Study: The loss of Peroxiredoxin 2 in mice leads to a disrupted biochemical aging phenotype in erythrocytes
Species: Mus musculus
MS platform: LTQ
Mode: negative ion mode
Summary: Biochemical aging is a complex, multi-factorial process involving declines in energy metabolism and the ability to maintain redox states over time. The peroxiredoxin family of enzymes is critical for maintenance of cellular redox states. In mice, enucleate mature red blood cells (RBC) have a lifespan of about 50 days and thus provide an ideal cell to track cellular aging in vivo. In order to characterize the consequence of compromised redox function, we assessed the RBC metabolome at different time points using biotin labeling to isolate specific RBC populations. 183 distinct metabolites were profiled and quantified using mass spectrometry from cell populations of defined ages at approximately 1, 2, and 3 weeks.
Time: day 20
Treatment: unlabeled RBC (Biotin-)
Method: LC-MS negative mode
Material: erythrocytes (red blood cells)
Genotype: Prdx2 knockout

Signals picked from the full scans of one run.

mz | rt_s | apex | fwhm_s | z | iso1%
480.1 | 297 | 4.6e3 | 2 | - | -
376.2 | 297 | 3.8e3 | 2 | - | -
358.0 | 297 | 2.6e3 | 2 | - | -
502.2 | 297 | 2.6e3 | 4 | - | -
432.6 | 297 | 2.0e3 | 2 | - | -
540.1 | 297 | 1.9e3 | 3 | - | -
458.5 | 297 | 1.8e3 | 2 | - | -
666.3 | 297 | 1.7e3 | 7 | - | -
587.3 | 297 | 1.6e3 | 5 | - | -
444.4 | 297 | 1.4e3 | 4 | - | -
288.3 | 297 | 1.4e3 | 6 | - | -
830.9 | 297 | 1.2e3 | 4 | - | -
606.2 | 297 | 3.2e3 | 5 | - | -
795.2 | 297 | 2.0e3 | 6 | - | -
491.1 | 297 | 1.4e3 | 4 | - | -
414.5 | 297 | 1.3e3 | 2 | - | -
565.8 | 297 | 1.3e3 | 3 | - | -
285.3 | 297 | 3.4e3 | 2 | - | -
606.8 | 297 | 2.5e3 | 5 | - | -
346.4 | 297 | 2.3e3 | 2 | - | -
373.9 | 297 | 2.2e3 | 2 | - | -
348.6 | 297 | 2.0e3 | 7 | - | -
347.3 | 297 | 1.7e3 | 2 | - | -
484.9 | 297 | 1.5e3 | 4 | - | -
349.3 | 297 | 1.4e3 | 2 | - | -
477.3 | 297 | 1.2e3 | 8 | - | -
520.3 | 297 | 1.1e3 | 4 | - | -
371.4 | 297 | 1.1e3 | 7 | - | -
582.1 | 297 | 1.0e3 | 3 | - | -
312.3 | 298 | 6.5e3 | 3 | - | -
556.0 | 298 | 5.2e3 | 2 | - | -
111.0 | 298 | 3.0e3 | 3 | - | -
427.6 | 298 | 2.6e3 | 3 | - | -
398.7 | 298 | 2.5e3 | 6 | - | -
360.2 | 298 | 2.4e3 | 3 | - | -
315.5 | 298 | 1.7e3 | 2 | - | -
361.2 | 298 | 1.6e3 | 1 | - | -
417.4 | 298 | 1.5e3 | 6 | - | -
393.5 | 298 | 1.3e3 | 5 | - | -
441.1 | 298 | 1.3e3 | 3 | - | -
311.2 | 298 | 8.9e3 | 3 | - | -
524.3 | 298 | 2.3e3 | 2 | - | -
429.3 | 298 | 1.6e3 | 3 | - | -
404.3 | 298 | 1.3e3 | 4 | - | -
391.4 | 298 | 1.2e3 | 3 | - | -
466.2 | 298 | 1.2e3 | 2 | - | -
480.1 | 299 | 3.2e3 | 2 | - | -
479.4 | 299 | 2.6e3 | 2 | - | -
300.7 | 299 | 1.6e3 | 3 | - | -
919.2 | 299 | 1.3e3 | 4 | - | -
494.0 | 299 | 1.1e3 | 3 | - | -
550.7 | 299 | 1.0e3 | 3 | - | -
456.3 | 299 | 3.8e3 | 2 | - | -
356.3 | 299 | 2.6e3 | 6 | 1 | 31
420.5 | 299 | 1.9e3 | 3 | - | -
478.2 | 299 | 1.9e3 | 4 | - | -
424.7 | 299 | 1.5e3 | 5 | - | -
290.3 | 299 | 1.4e3 | 1 | - | -
455.5 | 299 | 1.3e3 | 1 | - | -
431.1 | 299 | 1.2e3 | 3 | - | -
250.2 | 300 | 8.7e3 | 3 | - | -
831.7 | 300 | 1.5e3 | 3 | - | -
432.1 | 300 | 1.2e3 | 2 | - | -
252.6 | 300 | 1.2e3 | 2 | - | -
450.2 | 300 | 1.1e3 | 4 | - | -
468.3 | 300 | 1.1e3 | 2 | - | -
424.1 | 300 | 1.0e3 | 4 | - | -
526.2 | 300 | 3.1e3 | 2 | 1 | 26
362.2 | 300 | 1.6e3 | 5 | - | -
498.5 | 300 | 1.1e3 | 8 | - | -
399.1 | 300 | 3.8e3 | 3 | - | -
631.1 | 300 | 3.0e3 | 1 | - | -
653.1 | 300 | 2.4e3 | 1 | - | -
422.9 | 300 | 1.1e3 | 7 | - | -
722.5 | 300 | 1.0e3 | 4 | - | -
327.1 | 301 | 1.2e4 | 2 | - | -
449.3 | 301 | 3.3e3 | 3 | - | -
226.1 | 301 | 3.1e3 | 4 | - | -
301.2 | 301 | 2.2e3 | 5 | - | -
361.1 | 301 | 1.6e3 | 3 | - | -
397.3 | 301 | 1.6e3 | 5 | - | -
359.0 | 301 | 1.5e3 | 3 | - | -
375.0 | 301 | 1.4e3 | 1 | - | -
658.7 | 301 | 1.1e3 | 4 | - | -
266.4 | 301 | 8.3e3 | 2 | - | -
338.5 | 301 | 3.8e3 | 4 | - | -
265.3 | 301 | 3.3e3 | 2 | - | -
373.2 | 301 | 2.5e3 | 1 | - | -
504.3 | 301 | 2.3e3 | 2 | - | -
360.7 | 301 | 2.1e3 | 4 | - | -
446.1 | 301 | 1.7e3 | 2 | - | -
156.3 | 301 | 1.6e3 | 6 | - | -
350.8 | 301 | 1.5e3 | 4 | - | -
503.6 | 301 | 1.0e3 | 6 | - | -
325.2 | 302 | 6.7e3 | 2 | - | -
174.4 | 302 | 3.9e3 | 4 | - | -
670.5 | 302 | 1.6e3 | 2 | - | -
400.2 | 302 | 1.5e3 | 7 | - | -
512.2 | 302 | 1.4e3 | 8 | - | -
490.6 | 302 | 2.4e3 | 2 | - | -
370.5 | 302 | 1.6e3 | 5 | - | -
501.3 | 302 | 1.2e3 | 7 | - | -
439.1 | 302 | 1.1e3 | 4 | - | -
335.4 | 303 | 2.5e3 | 2 | - | -
350.2 | 303 | 2.3e3 | 5 | - | -
614.3 | 303 | 1.2e3 | 4 | - | -
480.4 | 303 | 1.1e3 | 7 | - | -
632.1 | 303 | 1.0e3 | 4 | - | -
379.3 | 303 | 2.0e3 | 2 | - | -
819.4 | 303 | 1.8e3 | 2 | - | -
436.2 | 303 | 1.7e3 | 7 | - | -
464.4 | 303 | 1.6e3 | 2 | - | -
410.4 | 303 | 1.3e3 | 4 | - | -
351.4 | 303 | 1.1e3 | 3 | - | -
514.8 | 303 | 1.1e3 | 3 | - | -
447.1 | 304 | 1.3e4 | 1 | 1 | 27
298.3 | 304 | 1.1e4 | 2 | - | -
407.3 | 304 | 1.0e4 | 2 | 1 | 28
383.1 | 304 | 2.8e3 | 3 | - | -
248.5 | 304 | 1.9e3 | 4 | - | -
821.1 | 304 | 1.7e3 | 4 | - | -
492.4 | 304 | 1.5e3 | 3 | - | -
468.4 | 304 | 1.3e3 | 7 | - | -
666.3 | 304 | 1.3e3 | 4 | - | -
221.2 | 304 | 5.6e3 | 2 | - | -
329.4 | 304 | 4.1e3 | 6 | - | -
359.2 | 304 | 3.2e3 | 4 | - | -
390.7 | 304 | 2.5e3 | 5 | - | -
276.1 | 304 | 1.5e3 | 4 | - | -
672.4 | 304 | 1.1e3 | 2 | - | -
506.4 | 304 | 1.1e3 | 7 | - | -
267.3 | 304 | 1.0e4 | 3 | - | -
449.2 | 304 | 5.0e3 | 2 | - | -
414.0 | 304 | 3.9e3 | 2 | 1 | 36
510.1 | 304 | 3.2e3 | 2 | - | -
260.2 | 304 | 2.4e3 | 4 | - | -
372.4 | 304 | 2.1e3 | 8 | - | -
576.3 | 304 | 2.0e3 | 4 | - | -
465.8 | 304 | 1.5e3 | 3 | - | -
546.3 | 304 | 1.5e3 | 4 | - | -
402.0 | 304 | 1.4e3 | 4 | - | -
539.3 | 304 | 1.3e3 | 2 | - | -
390.3 | 304 | 1.3e3 | 6 | - | -
702.5 | 304 | 1.1e3 | 3 | - | -
519.6 | 304 | 1.0e3 | 5 | - | -
299.3 | 305 | 8.1e3 | 3 | - | -
311.2 | 305 | 7.4e3 | 3 | - | -
648.1 | 305 | 3.1e3 | 4 | 1 | 63
357.0 | 305 | 2.8e3 | 4 | - | -
391.2 | 305 | 2.2e3 | 3 | - | -
714.2 | 305 | 2.2e3 | 1 | - | -
684.2 | 305 | 2.1e3 | 4 | - | -
418.8 | 305 | 1.8e3 | 3 | - | -
454.0 | 305 | 1.8e3 | 2 | - | -
856.9 | 305 | 1.7e3 | 3 | - | -
428.1 | 305 | 1.1e3 | 6 | - | -
700.3 | 305 | 1.1e3 | 7 | - | -
470.6 | 305 | 1.1e3 | 3 | - | -
685.3 | 305 | 1.6e3 | 6 | - | -
868.1 | 305 | 1.2e3 | 7 | 1 | 38
824.5 | 305 | 1.1e3 | 3 | - | -
266.4 | 306 | 1.3e4 | 1 | - | -
265.3 | 306 | 7.3e3 | 2 | - | -
111.2 | 306 | 3.1e3 | 3 | - | -
322.2 | 306 | 2.0e3 | 3 | - | -
327.3 | 306 | 1.1e4 | 3 | - | -
270.3 | 306 | 5.0e3 | 3 | - | -
328.4 | 306 | 4.1e3 | 4 | - | -
698.3 | 306 | 1.7e3 | 3 | 1 | 60
309.0 | 306 | 1.7e3 | 5 | - | -
459.4 | 306 | 1.1e3 | 5 | - | -
557.2 | 306 | 1.1e3 | 5 | - | -
344.2 | 307 | 1.0e4 | 2 | - | -
206.4 | 307 | 1.0e4 | 2 | - | -
424.3 | 307 | 6.0e3 | 2 | - | -
286.5 | 307 | 3.6e3 | 4 | - | -
463.4 | 307 | 1.1e3 | 4 | - | -
441.0 | 307 | 1.1e3 | 3 | - | -
337.2 | 307 | 7.4e3 | 2 | - | -
728.2 | 307 | 6.2e3 | 2 | 1 | 47
374.2 | 307 | 3.6e3 | 5 | - | -
244.2 | 307 | 3.5e3 | 3 | - | -
324.3 | 307 | 2.1e3 | 4 | - | -
677.3 | 307 | 1.7e3 | 5 | - | -
751.4 | 307 | 1.1e3 | 2 | 1 | 66
356.6 | 307 | 4.1e3 | 3 | - | -
170.4 | 307 | 3.6e3 | 4 | - | -
348.3 | 307 | 2.1e3 | 4 | - | -
524.9 | 307 | 1.9e3 | 5 | - | -
734.2 | 307 | 1.7e3 | 5 | 1 | 65
849.1 | 307 | 1.4e3 | 7 | - | -
858.6 | 307 | 1.3e3 | 5 | - | -
563.3 | 307 | 1.0e3 | 7 | - | -
791.4 | 307 | 1.0e3 | 9 | - | -
905.9 | 307 | 1.0e3 | 4 | - | -
150.2 | 308 | 1.1e4 | 3 | - | -
195.1 | 308 | 6.5e3 | 3 | - | -
519.0 | 308 | 1.4e3 | 3 | - | -
712.3 | 308 | 6.1e3 | 3 | 1 | 64
273.2 | 308 | 5.0e3 | 2 | - | -
526.0 | 308 | 2.3e3 | 3 | - | -
540.3 | 308 | 2.3e3 | 4 | - | -
521.1 | 308 | 2.1e3 | 2 | - | -
530.3 | 308 | 1.9e3 | 3 | - | -
835.8 | 308 | 1.9e3 | 7 | - | -
517.2 | 308 | 1.9e3 | 5 | - | -
439.2 | 308 | 1.5e3 | 3 | - | -
488.4 | 308 | 1.5e3 | 3 | - | -
498.6 | 308 | 1.3e3 | 7 | - | -
390.0 | 309 | 8.7e3 | 3 | - | -
263.3 | 309 | 7.4e3 | 3 | - | -
366.4 | 309 | 3.3e3 | 2 | - | -
360.3 | 309 | 2.7e3 | 5 | - | -
395.1 | 309 | 2.7e3 | 6 | - | -
383.5 | 309 | 2.4e3 | 4 | - | -
476.1 | 309 | 1.9e3 | 3 | - | -
436.7 | 309 | 1.9e3 | 3 | - | -
421.2 | 309 | 1.8e3 | 3 | - | -
420.2 | 309 | 1.4e3 | 3 | - | -
541.3 | 309 | 1.4e3 | 3 | - | -
578.4 | 309 | 1.3e3 | 3 | - | -
515.4 | 309 | 1.1e3 | 3 | - | -
868.3 | 309 | 1.0e3 | 6 | - | -
376.0 | 309 | 1.2e4 | 2 | 1 | 30
389.4 | 309 | 7.3e3 | 2 | - | -
292.2 | 309 | 5.1e3 | 3 | - | -
364.2 | 309 | 4.5e3 | 4 | - | -
300.5 | 309 | 4.4e3 | 3 | - | -
365.2 | 309 | 3.2e3 | 5 | - | -
457.2 | 309 | 3.1e3 | 2 | - | -
302.2 | 309 | 2.8e3 | 5 | - | -
128.2 | 309 | 2.6e3 | 16 | - | -
393.1 | 309 | 2.2e3 | 6 | - | -
397.4 | 309 | 2.0e3 | 3 | - | -
406.8 | 309 | 2.0e3 | 4 | - | -
847.4 | 309 | 1.9e3 | 3 | - | -
662.3 | 309 | 1.7e3 | 3 | - | -
778.9 | 309 | 1.6e3 | 1 | - | -
619.0 | 309 | 1.3e3 | 4 | - | -
585.1 | 309 | 1.2e3 | 5 | - | -
702.1 | 309 | 1.1e3 | 4 | - | -
325.2 | 310 | 1.2e4 | 2 | 1 | 27
602.3 | 310 | 1.3e3 | 2 | - | -
518.4 | 310 | 1.3e3 | 4 | - | -
510.3 | 310 | 1.2e3 | 2 | - | -
425.3 | 310 | 4.3e3 | 2 | - | -
424.3 | 310 | 4.1e3 | 6 | - | -
432.4 | 310 | 2.5e3 | 4 | - | -
658.2 | 310 | 2.5e3 | 3 | - | -
220.4 | 310 | 2.3e3 | 6 | - | -
879.2 | 310 | 1.1e3 | 3 | - | -
732.5 | 310 | 1.0e3 | 4 | - | -
291.2 | 310 | 1.0e4 | 3 | - | -
265.3 | 310 | 9.8e3 | 2 | - | -
377.9 | 310 | 9.7e3 | 3 | - | -
656.2 | 310 | 5.5e3 | 3 | - | -
488.6 | 310 | 4.5e3 | 2 | - | -
264.2 | 310 | 3.9e3 | 8 | - | -
414.6 | 310 | 1.9e3 | 3 | - | -
579.4 | 310 | 1.3e3 | 6 | - | -
438.5 | 310 | 1.2e3 | 9 | - | -
844.3 | 310 | 1.1e3 | 3 | - | -
316.7 | 311 | 1.3e4 | 3 | - | -
756.2 | 311 | 1.1e4 | 2 | 1 | 50
230.2 | 311 | 4.2e3 | 5 | - | -
848.0 | 311 | 3.0e3 | 7 | 1 | 53
598.3 | 311 | 1.7e3 | 8 | - | -
444.1 | 311 | 1.7e3 | 4 | - | -
355.2 | 311 | 1.2e4 | 2 | - | -
288.2 | 311 | 4.5e3 | 2 | - | -
416.1 | 311 | 4.4e3 | 5 | - | -
240.2 | 311 | 2.1e3 | 3 | - | -
559.5 | 311 | 1.8e3 | 2 | - | -
763.7 | 311 | 1.8e3 | 4 | - | -
592.5 | 311 | 1.2e3 | 3 | - | -
305.2 | 312 | 8.1e3 | 7 | - | -
460.3 | 312 | 4.6e3 | 3 | - | -
156.3 | 312 | 2.3e3 | 10 | - | -
204.3 | 312 | 2.2e3 | 4 | - | -
507.3 | 312 | 1.9e3 | 3 | - | -
554.5 | 312 | 1.6e3 | 2 | - | -
450.2 | 312 | 1.6e3 | 3 | - | -
869.4 | 312 | 1.3e3 | 5 | - | -
223.3 | 312 | 7.8e3 | 2 | - | -
324.7 | 312 | 4.7e3 | 5 | - | -
340.3 | 312 | 3.6e3 | 6 | - | -
459.4 | 312 | 3.2e3 | 2 | - | -
461.3 | 312 | 2.6e3 | 7 | - | -
224.2 | 312 | 2.3e3 | 3 | - | -
878.0 | 312 | 2.1e3 | 5 | - | -
823.2 | 312 | 1.6e3 | 12 | 1 | 80
634.5 | 312 | 1.6e3 | 3 | - | -
547.7 | 312 | 1.1e3 | 3 | - | -
600.4 | 312 | 1.0e3 | 11 | - | -
320.5 | 313 | 9.5e3 | 5 | - | -
362.9 | 313 | 9.1e3 | 3 | - | -
807.6 | 313 | 6.9e3 | 3 | - | -
212.3 | 313 | 6.8e3 | 5 | - | -
384.5 | 313 | 4.9e3 | 3 | - | -
746.3 | 313 | 3.3e3 | 2 | 1 | 59
260.3 | 313 | 3.0e3 | 3 | - | -
833.1 | 313 | 2.8e3 | 9 | - | -
750.5 | 313 | 2.4e3 | 4 | 1 | 67
623.1 | 313 | 1.5e3 | 5 | - | -
739.5 | 313 | 1.4e3 | 3 | - | -
385.2 | 313 | 7.7e3 | 3 | - | -
413.3 | 313 | 3.4e3 | 6 | - | -
414.4 | 313 | 3.0e3 | 2 | - | -
462.2 | 313 | 2.4e3 | 5 | - | -
394.0 | 313 | 2.3e3 | 2 | - | -
670.3 | 313 | 2.1e3 | 5 | - | -
791.5 | 313 | 1.7e3 | 2 | - | -
524.4 | 313 | 1.6e3 | 4 | - | -
520.4 | 313 | 1.6e3 | 4 | - | -
548.8 | 313 | 1.6e3 | 3 | - | -
609.5 | 313 | 1.4e3 | 3 | - | -
545.1 | 313 | 1.0e3 | 3 | - | -
663.0 | 313 | 2.3e3 | 6 | - | -
499.4 | 313 | 1.9e3 | 6 | - | -
496.0 | 313 | 1.8e3 | 3 | - | -
872.1 | 313 | 1.7e3 | 10 | - | -
478.7 | 314 | 1.1e4 | 4 | - | -
568.4 | 314 | 1.8e3 | 3 | - | -
661.8 | 314 | 1.6e3 | 4 | - | -
749.5 | 314 | 1.5e3 | 6 | - | -
235.3 | 314 | 1.2e4 | 3 | - | -
369.3 | 314 | 1.0e4 | 4 | - | -
644.1 | 314 | 8.3e3 | 2 | - | -
282.4 | 314 | 8.3e3 | 4 | - | -
570.1 | 314 | 4.8e3 | 3 | - | -
525.3 | 314 | 4.6e3 | 3 | - | -
654.2 | 314 | 3.9e3 | 3 | - | -
514.4 | 314 | 3.6e3 | 3 | - | -
782.4 | 314 | 2.9e3 | 3 | - | -
552.3 | 314 | 2.6e3 | 3 | - | -
451.4 | 314 | 2.6e3 | 8 | - | -
836.2 | 314 | 2.4e3 | 7 | - | -
289.1 | 315 | 1.3e4 | 4 | 1 | 25
262.2 | 315 | 1.2e4 | 2 | - | -
472.1 | 315 | 1.0e4 | 3 | - | -
452.6 | 315 | 8.1e3 | 3 | - | -
471.1 | 315 | 6.8e3 | 4 | - | -
401.2 | 315 | 6.4e3 | 3 | - | -
742.4 | 315 | 6.3e3 | 3 | - | -
511.4 | 315 | 5.6e3 | 3 | - | -
312.6 | 315 | 5.1e3 | 3 | - | -
353.4 | 315 | 4.9e3 | 3 | - | -
834.3 | 315 | 4.3e3 | 3 | - | -
837.0 | 315 | 4.3e3 | 2 | - | -
342.3 | 315 | 3.8e3 | 4 | - | -
374.4 | 315 | 3.5e3 | 6 | - | -
236.2 | 315 | 3.5e3 | 5 | - | -
466.3 | 315 | 3.1e3 | 3 | - | -
640.3 | 315 | 3.1e3 | 6 | - | -
532.7 | 315 | 3.0e3 | 4 | - | -
100.2 | 315 | 2.9e3 | 10 | - | -
535.2 | 315 | 2.8e3 | 4 | - | -
203.1 | 315 | 2.7e3 | 6 | - | -
350.4 | 315 | 2.7e3 | 3 | - | -
722.5 | 315 | 2.5e3 | 2 | - | -
542.4 | 315 | 2.3e3 | 4 | - | -
718.6 | 315 | 2.1e3 | 4 | - | -
796.3 | 315 | 2.0e3 | 4 | - | -
716.4 | 315 | 1.9e3 | 4 | - | -
675.5 | 315 | 1.4e3 | 8 | - | -
442.5 | 315 | 1.4e4 | 4 | - | -
478.0 | 315 | 1.3e4 | 4 | - | -
454.4 | 315 | 1.3e4 | 2 | - | -
794.1 | 315 | 9.0e3 | 13 | - | -
441.6 | 315 | 8.4e3 | 2 | - | -
486.3 | 315 | 8.2e3 | 2 | - | -
418.3 | 315 | 8.1e3 | 9 | - | -
448.6 | 315 | 6.7e3 | 6 | - | -
387.2 | 315 | 5.6e3 | 5 | - | -
820.2 | 315 | 5.1e3 | 9 | - | -
485.7 | 315 | 5.1e3 | 3 | - | -
169.2 | 315 | 4.8e3 | 18 | - | -
484.5 | 315 | 4.7e3 | 3 | - | -
334.6 | 315 | 4.6e3 | 3 | - | -
481.3 | 315 | 4.6e3 | 3 | - | -
469.5 | 315 | 4.4e3 | 4 | - | -
386.3 | 315 | 3.9e3 | 4 | - | -
657.5 | 315 | 3.6e3 | 5 | - | -
176.2 | 315 | 3.5e3 | 4 | - | -
819.2 | 315 | 3.1e3 | 9 | - | -
763.3 | 315 | 3.0e3 | 4 | - | -
556.6 | 315 | 3.0e3 | 6 | - | -
324.3 | 315 | 2.5e3 | 5 | - | -
595.8 | 315 | 2.3e3 | 2 | - | -
246.2 | 315 | 1.9e3 | 7 | - | -
329.5 | 316 | 1.3e4 | 4 | - | -
389.2 | 316 | 4.8e3 | 3 | - | -
435.2 | 316 | 4.6e3 | 3 | - | -
356.3 | 316 | 4.3e3 | 8 | - | -
778.7 | 316 | 2.4e3 | 4 | - | -
218.2 | 316 | 2.2e3 | 9 | - | -
774.9 | 316 | 1.9e3 | 4 | - | -
730.5 | 316 | 1.4e4 | 1 | - | -
327.2 | 316 | 1.3e4 | 5 | - | -
197.3 | 316 | 1.1e4 | 2 | - | -
